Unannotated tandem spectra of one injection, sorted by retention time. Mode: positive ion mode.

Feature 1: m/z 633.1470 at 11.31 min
93.056	4
105.070	4
224.067	4
225.059	4
283.041	4
301.060	4
353.861	4
371.104	8
371.160	4
372.111	4
373.101	9
377.907	4
447.111	4
565.596	4
592.603	4
608.996	4
630.968	5
633.148	100

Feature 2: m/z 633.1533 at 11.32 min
131.028	4
223.071	3
224.066	2
225.036	2
226.057	3
280.974	2
307.208	2
327.145	3
347.715	4
356.090	3
372.059	3
372.110	3
444.885	3
447.109	3
573.743	3
620.440	3
631.442	4
633.154	100

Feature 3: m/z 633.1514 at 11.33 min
125.032	3
207.030	2
243.068	2
288.185	2
299.076	5
372.097	2
373.105	4
448.803	2
474.819	2
489.725	2
503.724	2
552.667	3
565.972	2
566.668	2
575.098	2
626.584	2
631.317	3
633.150	100

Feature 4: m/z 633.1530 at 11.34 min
172.993	7
230.880	7
271.113	6
287.014	7
299.058	6
347.980	7
351.136	9
371.102	7
451.078	5
462.035	6
567.036	4
582.024	4
597.300	6
606.529	6
613.988	7
628.121	6
631.421	7
633.153	100

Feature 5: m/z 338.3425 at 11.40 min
85.104	8
86.060	10
97.101	5
109.096	6
121.102	5
125.097	5
128.105	5
153.127	8
156.146	7
162.908	6
163.155	10
167.147	7
226.215	6
237.224	5
252.251	7
261.259	6
294.890	6
338.344	100

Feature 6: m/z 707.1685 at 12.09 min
139.077	2
215.995	4
251.913	2
258.089	3
270.093	2
299.076	2
309.223	3
356.072	5
368.928	3
370.785	2
373.104	2
430.090	4
436.741	3
447.126	4
533.688	3
569.409	2
705.445	4
707.165	100

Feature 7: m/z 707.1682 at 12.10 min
215.996	6
225.041	5
300.060	3
302.061	3
348.894	2
349.317	2
355.072	2
356.067	2
357.042	2
357.075	6
358.066	3
371.101	3
373.102	4
398.979	2
430.108	3
442.308	2
452.936	2
707.166	100

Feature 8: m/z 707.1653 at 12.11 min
216.018	4
300.066	5
350.943	3
352.142	3
358.081	4
371.091	5
372.109	4
447.110	4
448.130	3
450.115	4
454.666	4
469.870	3
573.509	3
577.429	3
592.339	3
681.966	3
692.840	3
707.166	100

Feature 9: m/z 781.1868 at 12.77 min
107.964	2
211.039	2
285.020	4
286.036	4
297.077	4
301.063	3
355.085	2
356.066	4
371.104	6
372.108	4
373.072	3
373.108	4
410.777	3
429.086	4
733.356	2
733.536	3
779.492	4
781.184	100

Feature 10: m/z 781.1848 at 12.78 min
225.050	3
226.060	2
229.144	3
285.971	2
299.062	5
299.090	2
343.039	2
355.066	2
360.034	3
371.097	7
372.100	2
373.098	9
431.084	2
445.119	4
503.091	2
774.392	2
779.485	3
781.187	100

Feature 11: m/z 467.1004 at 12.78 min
104.996	13
216.001	11
222.978	8
224.070	14
230.043	10
247.162	14
249.106	12
250.999	5
253.098	14
317.873	14
353.180	10
381.329	7
420.805	5
421.140	10
464.355	15
465.430	9
467.103	100

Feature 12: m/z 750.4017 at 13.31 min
219.081	6
233.042	5
237.102	7
299.026	4
327.188	4
335.072	5
355.138	4
367.147	4
471.150	9
653.324	5
693.350	17
694.343	8
695.366	7
709.382	100
710.381	39
711.379	47
712.379	12
713.370	6

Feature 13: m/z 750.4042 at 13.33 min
147.118	4
191.140	3
219.094	8
269.082	4
333.063	5
387.210	13
471.156	7
487.182	4
490.198	4
505.186	4
505.219	4
693.351	14
694.356	6
695.356	9
709.380	100
710.386	35
711.381	39
712.378	23

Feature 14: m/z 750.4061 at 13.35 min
331.141	3
387.203	2
471.144	2
489.167	2
677.315	2
693.353	6
694.340	4
695.348	6
696.347	2
709.380	100
710.386	37
711.379	36
712.385	15
713.388	5

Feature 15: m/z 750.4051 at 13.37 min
331.150	3
487.189	3
693.354	8
694.351	5
695.350	3
709.380	100
710.383	44
711.382	44
712.381	15
713.383	3
750.406	4

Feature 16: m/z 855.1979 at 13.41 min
226.053	7
268.980	7
284.035	7
285.010	10
286.007	12
287.009	8
297.079	9
299.060	19
355.065	22
356.074	20
357.054	8
359.028	10
371.104	16
372.098	17
373.101	8
403.961	11
445.118	13
855.204	100

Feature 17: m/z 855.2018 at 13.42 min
149.041	4
223.065	9
266.999	6
281.053	5
283.037	6
285.006	5
299.060	11
301.056	8
356.071	10
359.033	5
361.024	5
371.101	16
372.100	10
373.100	11
429.081	6
445.118	5
852.266	6
855.206	100

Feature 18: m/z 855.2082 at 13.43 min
223.064	22
226.041	7
285.010	7
286.005	5
300.057	5
355.069	24
356.069	17
357.065	11
359.027	7
361.026	7
371.098	19
372.103	12
373.105	10
445.111	6
446.113	8
448.116	9
522.151	7
855.200	100

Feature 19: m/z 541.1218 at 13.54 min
110.076	5
137.058	5
167.057	6
199.089	5
207.102	5
228.020	6
229.019	5
299.065	6
301.062	16
360.026	5
373.156	7
411.365	6
481.214	5
505.108	7
521.173	5
537.150	6
538.544	5
541.125	100

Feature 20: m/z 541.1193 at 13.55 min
147.065	3
225.070	3
227.047	4
281.048	3
299.069	5
300.063	4
301.060	6
353.147	3
361.027	3
395.261	3
505.055	3
505.110	7
521.130	5
522.143	3
538.161	5
538.210	5
539.164	3
541.119	100

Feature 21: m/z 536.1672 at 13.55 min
124.080	12
149.044	20
221.081	13
231.963	12
240.099	15
266.996	20
281.051	67
282.067	12
283.023	12
299.059	100
300.062	60
344.975	34
415.042	29
416.039	15
487.939	11
503.115	46
504.111	23
519.142	56

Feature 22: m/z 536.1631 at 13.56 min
167.055	7
266.999	6
268.832	9
281.052	21
299.062	100
300.061	16
301.059	9
344.980	7
415.043	14
503.108	53
504.107	20
505.098	19
506.104	7
519.131	50
520.131	7
521.140	22
522.148	7
536.169	57

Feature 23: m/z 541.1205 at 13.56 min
161.020	5
209.008	6
225.076	4
259.036	5
283.044	7
299.055	6
300.063	9
301.064	14
345.977	5
346.973	9
503.817	5
505.094	6
505.146	5
506.108	9
521.133	7
522.137	7
538.551	5
541.121	100

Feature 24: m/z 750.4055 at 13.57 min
175.111	10
178.026	10
221.087	14
301.025	10
331.137	18
333.083	12
471.159	12
487.177	15
505.202	12
693.340	15
693.358	19
694.350	15
695.371	10
696.348	13
709.375	100
710.387	65
711.378	81
712.393	40

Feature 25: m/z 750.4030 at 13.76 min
219.091	4
271.076	4
301.022	2
305.224	2
331.145	4
333.066	3
335.065	3
471.152	3
487.172	3
693.348	17
694.353	3
695.351	7
696.350	4
709.379	100
710.383	45
711.380	58
712.378	16
713.391	4

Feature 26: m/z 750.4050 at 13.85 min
693.347	7
694.351	4
695.343	4
709.379	100
710.383	39
711.377	40
712.379	15
713.382	2

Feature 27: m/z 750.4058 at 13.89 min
331.142	3
693.350	8
694.353	4
695.347	3
709.380	100
710.383	38
711.378	40
712.385	18
713.391	3

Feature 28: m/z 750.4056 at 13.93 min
219.093	3
331.145	3
335.068	3
387.208	3
471.145	3
487.187	2
505.181	3
637.294	3
655.317	2
693.351	7
694.348	6
695.345	5
709.379	100
710.380	50
711.380	47
711.445	3
712.381	17
713.383	3

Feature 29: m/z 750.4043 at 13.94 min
219.094	10
223.093	2
299.020	3
331.143	3
369.189	2
471.151	9
520.217	2
632.430	3
677.307	3
693.355	8
694.351	3
695.355	4
696.346	2
709.379	100
710.380	47
711.377	63
712.383	13
713.379	4

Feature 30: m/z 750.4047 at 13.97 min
87.979	7
173.134	7
219.095	10
253.019	7
271.116	7
335.059	6
387.210	11
431.119	9
489.146	9
560.233	8
693.348	11
694.348	15
695.332	7
709.381	100
710.384	55
711.316	9
711.373	43
712.380	23

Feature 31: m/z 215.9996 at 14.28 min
80.949	7
87.975	46
130.990	10
133.931	9
139.963	10
153.949	12
157.973	13
160.082	9
173.986	100
189.981	8
191.009	9
211.005	11
216.000	20

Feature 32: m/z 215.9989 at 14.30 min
80.948	7
87.976	53
107.061	8
135.929	9
148.968	4
159.048	9
165.989	11
173.942	11
173.987	100
174.961	10
191.997	8
193.006	11
194.130	9
204.959	8
214.014	9

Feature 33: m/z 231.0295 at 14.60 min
123.963	7
148.977	84
150.971	8
158.974	17
160.970	7
162.905	4
162.982	3
168.007	3
171.992	100
172.997	9
173.993	17
180.017	5
181.006	7
190.001	7
191.028	6
193.007	3
228.163	4
231.033	19

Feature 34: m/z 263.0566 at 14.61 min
121.967	33
122.965	5
133.963	5
139.972	14
144.983	50
146.981	12
178.013	6
179.010	5
179.030	7
180.981	8
181.003	100
183.002	25
190.997	27
191.998	5
204.019	50
206.014	13
222.008	5
222.031	9

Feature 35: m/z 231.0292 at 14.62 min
146.057	5
148.946	4
148.977	68
149.979	11
150.979	6
153.011	7
158.972	25
159.973	8
160.966	11
163.000	4
171.992	100
172.992	5
173.988	13
181.003	12
184.889	6
191.000	19
201.017	11
231.031	20

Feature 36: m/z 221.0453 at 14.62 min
90.971	8
95.088	8
138.991	90
140.988	16
141.934	11
148.988	53
150.985	4
151.086	10
161.985	8
162.007	100
163.008	9
164.006	32
169.941	12
174.991	11
180.026	20
197.010	6
204.083	6
221.044	16

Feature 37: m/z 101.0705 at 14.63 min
88.004	8
89.999	6
98.008	7
101.072	100

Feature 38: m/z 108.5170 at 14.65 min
88.000	22
89.957	4
97.006	10
98.013	100
98.947	8
100.012	9
102.079	12

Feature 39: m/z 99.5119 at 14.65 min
78.999	20
83.996	2
84.994	4
88.003	65
89.003	9
90.001	4
92.949	4
92.999	4
97.009	100
98.006	11

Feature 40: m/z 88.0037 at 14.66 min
78.209	41
78.999	100
82.496	93
88.003	90

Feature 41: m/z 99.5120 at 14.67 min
79.000	4
79.998	2
83.995	2
87.001	2
88.005	38
89.002	17
92.947	2
97.008	100
97.075	3
98.006	25

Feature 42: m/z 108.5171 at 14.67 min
82.929	14
85.006	14
88.001	18
97.012	11
97.958	11
98.013	100
99.947	12
100.940	10

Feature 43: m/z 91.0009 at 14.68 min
79.000	15
79.995	4
83.996	2
88.004	100
89.001	17

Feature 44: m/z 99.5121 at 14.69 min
74.927	2
78.999	13
79.017	4
79.995	7
87.004	15
88.005	51
89.002	3
92.948	3
92.986	3
96.008	7
97.010	100
98.006	20

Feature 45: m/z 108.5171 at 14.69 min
76.998	12
80.931	12
84.995	16
86.004	11
87.004	100
87.029	12
88.006	16
89.003	12
95.011	5
96.003	13
98.012	46
99.951	10

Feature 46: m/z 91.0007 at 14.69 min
78.999	11
79.019	3
79.995	5
83.993	3
85.025	6
87.003	3
88.004	100
89.003	26
91.003	7

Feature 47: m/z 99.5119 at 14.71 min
79.000	22
83.997	22
87.005	39
88.003	47
89.000	22
96.008	35
97.009	100
97.030	10

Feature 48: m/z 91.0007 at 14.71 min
77.998	7
78.999	18
79.017	8
79.997	25
82.961	7
87.008	18
88.004	100
89.001	31
90.999	7

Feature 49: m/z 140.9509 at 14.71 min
88.953	4
97.969	5
98.894	7
98.975	19
102.945	4
112.959	6
113.964	23
116.970	8
116.984	9
118.940	5
119.956	9
121.955	7
128.935	4
128.971	6
130.950	4
131.955	5
131.968	9
140.952	100

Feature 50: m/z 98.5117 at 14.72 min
77.997	18
82.995	8
86.006	3
86.959	3
87.004	100
88.003	29
88.023	4
88.989	5
89.007	5
90.944	5
93.002	4
96.008	53
96.991	4
97.010	21

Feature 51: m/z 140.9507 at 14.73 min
90.947	6
97.970	6
98.894	4
98.976	23
99.947	5
102.946	5
107.949	3
111.965	4
113.963	15
116.983	31
118.977	5
119.953	11
128.951	4
129.953	5
129.976	5
130.967	15
135.006	4
140.950	100

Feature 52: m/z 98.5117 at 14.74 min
74.937	3
77.998	20
79.015	5
87.003	100
88.023	7
89.939	3
90.007	5
90.945	3
93.935	4
96.009	54
97.009	10

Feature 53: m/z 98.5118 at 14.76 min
78.000	16
86.005	7
87.004	100
88.005	4
88.023	5
89.002	2
90.946	2
91.999	3
96.009	49
97.009	22

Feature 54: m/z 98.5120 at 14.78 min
77.997	11
82.996	3
86.009	7
87.004	100
88.002	2
88.023	8
90.947	6
95.028	4
96.009	59
96.034	3
97.010	16

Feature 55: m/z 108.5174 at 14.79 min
77.999	21
79.000	3
86.005	5
87.004	100
95.012	6
96.009	29
97.031	3
97.956	3
98.013	4
99.945	4
105.015	3

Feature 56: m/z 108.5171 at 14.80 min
77.995	4
86.006	15
87.003	100
95.004	3
96.008	37
97.029	11
97.991	3
99.947	6
100.942	3
105.012	3
105.939	3
106.036	4

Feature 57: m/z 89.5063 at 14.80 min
77.999	12
86.006	7
87.004	100

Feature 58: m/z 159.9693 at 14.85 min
89.964	17
100.938	11
101.964	25
115.978	19
117.960	21
118.033	12
118.944	30
123.974	12
128.950	100
131.977	15
133.989	12
135.945	49
141.960	12
146.962	42
147.968	19
148.976	21
150.054	11
159.967	20

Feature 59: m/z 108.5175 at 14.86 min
76.988	2
77.998	20
86.005	13
86.926	3
87.003	100
87.079	2
87.102	4
95.010	5
96.009	37
97.004	2
97.029	3
97.991	6
98.015	3
99.015	2
105.015	3
106.036	3

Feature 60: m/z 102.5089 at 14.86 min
79.017	33
87.995	9
88.025	100
89.025	11
91.002	14
97.027	21

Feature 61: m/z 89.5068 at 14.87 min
77.999	7
82.997	2
86.007	3
87.004	100
88.007	3

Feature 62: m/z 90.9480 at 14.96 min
77.999	28
81.939	7
82.993	5
86.006	5
87.005	100
88.006	6
90.949	26

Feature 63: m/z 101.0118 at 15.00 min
75.924	5
78.000	15
80.998	4
81.943	5
86.009	5
87.005	100
88.003	17
89.002	5
90.949	16
91.000	4
93.002	5
94.014	4
95.010	4
96.011	23
97.933	4
97.947	4
98.003	6

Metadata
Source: Citrus sinensis
Instrument: maXis 4G
Sample: strain: Valencia orange; extract: ethanol; material: leaf
Title: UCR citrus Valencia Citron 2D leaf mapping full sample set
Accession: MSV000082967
